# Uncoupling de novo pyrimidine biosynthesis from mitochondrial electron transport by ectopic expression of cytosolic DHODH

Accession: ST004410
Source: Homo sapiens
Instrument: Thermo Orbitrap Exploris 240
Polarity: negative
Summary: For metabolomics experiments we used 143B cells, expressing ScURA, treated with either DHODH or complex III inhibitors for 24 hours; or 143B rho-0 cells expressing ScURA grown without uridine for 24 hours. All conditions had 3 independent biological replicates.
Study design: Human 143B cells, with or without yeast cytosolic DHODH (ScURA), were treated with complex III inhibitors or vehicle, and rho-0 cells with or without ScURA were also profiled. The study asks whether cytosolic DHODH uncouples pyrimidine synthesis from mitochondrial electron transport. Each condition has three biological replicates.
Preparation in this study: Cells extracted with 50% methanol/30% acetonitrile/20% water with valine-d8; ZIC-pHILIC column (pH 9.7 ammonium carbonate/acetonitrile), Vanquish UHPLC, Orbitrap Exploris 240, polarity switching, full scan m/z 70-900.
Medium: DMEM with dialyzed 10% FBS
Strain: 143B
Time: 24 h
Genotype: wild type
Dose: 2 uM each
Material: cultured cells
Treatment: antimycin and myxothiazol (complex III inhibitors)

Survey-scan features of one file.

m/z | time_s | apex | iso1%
285.271 | 446 | 3.2e5 | -
563.179 | 446 | 2.5e5 | -
662.603 | 446 | 2.5e5 | -
508.121 | 446 | 2.5e5 | -
309.109 | 446 | 2.2e5 | -
174.052 | 446 | 1.8e5 | -
227.065 | 446 | 1.7e5 | -
227.165 | 446 | 1.5e5 | -
187.134 | 446 | 1.2e5 | -
115.040 | 447 | 7.5e5 | -
60.986 | 447 | 6.8e5 | -
242.052 | 447 | 6.0e5 | -
241.217 | 447 | 4.5e5 | -
686.100 | 447 | 3.7e5 | -
385.146 | 447 | 3.4e5 | -
830.153 | 447 | 3.0e5 | -
73.791 | 447 | 1.2e5 | -
185.155 | 448 | 2.6e5 | -
128.997 | 448 | 1.8e5 | -
243.039 | 448 | 1.7e5 | -
117.056 | 448 | 1.7e5 | -
143.108 | 448 | 1.6e5 | -
328.059 | 449 | 1.6e6 | -
61.000 | 449 | 5.7e5 | -
63.809 | 449 | 1.7e5 | -
272.089 | 450 | 7.5e5 | -
481.164 | 450 | 2.2e5 | -
496.109 | 450 | 2.2e5 | -
257.078 | 450 | 1.8e5 | -
307.074 | 451 | 9.1e5 | -
199.170 | 451 | 7.3e5 | -
237.124 | 451 | 5.4e5 | -
635.142 | 451 | 5.2e5 | 29
309.076 | 451 | 4.9e5 | -
306.088 | 451 | 4.4e5 | -
152.535 | 451 | 3.2e5 | -
76.520 | 451 | 2.7e5 | -
517.164 | 451 | 1.5e5 | -
356.149 | 452 | 3.7e5 | -
157.123 | 452 | 3.5e5 | -
508.065 | 452 | 3.0e5 | -
329.062 | 452 | 2.6e5 | -
329.087 | 452 | 1.8e5 | -
166.994 | 452 | 1.7e5 | -
474.127 | 452 | 1.3e5 | -
127.051 | 453 | 2.0e6 | -
433.103 | 453 | 4.8e5 | -
314.116 | 453 | 3.1e5 | -
482.040 | 453 | 1.6e5 | -
103.040 | 453 | 1.5e5 | -
306.065 | 453 | 4.6e5 | -
157.087 | 453 | 4.5e5 | -
495.115 | 453 | 3.5e5 | -
115.076 | 453 | 2.2e5 | -
475.147 | 453 | 2.0e5 | -
144.067 | 453 | 1.5e5 | -
91.022 | 454 | 6.4e5 | -
181.039 | 454 | 5.8e5 | -
292.134 | 454 | 3.5e5 | -
213.150 | 454 | 3.1e5 | -
493.119 | 455 | 7.4e5 | -
320.026 | 455 | 1.5e5 | -
60.986 | 456 | 6.4e5 | -
60.999 | 456 | 5.8e5 | -
226.862 | 456 | 5.3e5 | -
347.050 | 456 | 4.1e5 | -
171.066 | 456 | 3.0e5 | -
60.982 | 456 | 2.9e5 | -
103.999 | 456 | 1.3e5 | -
128.035 | 457 | 1.9e6 | -
540.054 | 457 | 1.3e6 | 21
167.044 | 457 | 5.4e5 | -
662.603 | 457 | 2.0e5 | -
319.027 | 458 | 1.5e6 | -
808.171 | 458 | 1.5e6 | 32
146.059 | 458 | 8.6e5 | -
95.980 | 458 | 5.8e5 | -
60.009 | 458 | 3.1e5 | -
295.094 | 458 | 2.8e5 | -
183.036 | 458 | 2.5e5 | -
73.567 | 458 | 2.3e5 | -
487.178 | 458 | 2.2e5 | -
228.099 | 458 | 1.5e5 | -
306.087 | 459 | 4.3e5 | -
76.520 | 459 | 2.6e5 | -
76.970 | 460 | 7.8e5 | -
314.097 | 460 | 6.2e5 | -
96.977 | 460 | 3.4e5 | -
292.115 | 460 | 2.1e5 | -
517.164 | 460 | 1.8e5 | -
257.078 | 460 | 1.6e5 | -
96.009 | 460 | 1.6e5 | -
348.034 | 460 | 1.4e5 | -
328.128 | 461 | 1.0e6 | 17
116.072 | 461 | 2.2e5 | -
326.109 | 461 | 1.2e5 | -
102.020 | 462 | 2.4e5 | -
296.942 | 462 | 2.3e5 | -
255.242 | 462 | 2.3e5 | -
320.011 | 462 | 2.1e5 | -
